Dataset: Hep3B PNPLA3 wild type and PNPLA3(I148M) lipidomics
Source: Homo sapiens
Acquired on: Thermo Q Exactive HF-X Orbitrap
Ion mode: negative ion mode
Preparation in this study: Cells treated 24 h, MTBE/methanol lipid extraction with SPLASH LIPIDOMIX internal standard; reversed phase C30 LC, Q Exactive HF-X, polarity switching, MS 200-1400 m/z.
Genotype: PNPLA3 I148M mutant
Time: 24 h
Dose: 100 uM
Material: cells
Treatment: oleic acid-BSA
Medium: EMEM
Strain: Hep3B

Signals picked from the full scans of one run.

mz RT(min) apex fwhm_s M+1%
212.8813 0.56 4.4e4 30 -
210.8836 0.74 5.7e4 30 -
217.8651 0.80 2.9e5 4 -
260.8157 0.80 2.5e5 4 -
273.8270 0.81 3.3e5 4 -
275.8238 0.81 2.9e5 4 -
214.4100 0.81 2.8e5 4 -
206.8394 0.81 1.5e5 4 -
229.9202 0.81 1.2e5 4 -
277.8211 0.81 1.0e5 4 -
302.8275 0.81 8.2e4 5 -
307.8973 0.81 7.8e4 4 -
212.8489 0.81 6.8e4 5 -
206.8503 0.81 4.8e4 6 -
204.9564 0.81 3.6e4 7 -
243.1237 0.81 3.5e4 7 -
211.8303 0.83 2.2e5 4 -
214.4132 0.84 1.4e5 9 -
225.8965 0.84 5.2e4 3 -
296.8900 0.86 2.7e5 3 -
228.9023 0.86 2.0e5 3 -
267.0733 0.86 4.2e4 8 -
384.9351 0.87 3.2e5 4 -
302.1007 0.87 2.5e5 6 8
202.9283 0.87 2.2e5 4 -
214.0480 0.87 2.2e5 6 -
242.0795 0.87 1.5e5 6 -
369.0436 0.87 1.5e5 6 27
264.9342 0.87 1.4e5 3 -
452.9224 0.87 1.2e5 6 -
231.9917 0.87 9.7e4 3 -
298.9426 0.87 8.8e4 6 -
332.9216 0.87 8.8e4 3 -
510.8808 0.87 8.0e4 6 -
578.8686 0.87 5.3e4 7 -
312.0947 0.87 5.2e4 7 -
400.9091 0.87 4.3e4 4 -
242.9432 0.89 1.7e5 15 -
218.1029 0.89 1.4e5 8 8
520.9098 0.89 6.7e4 10 -
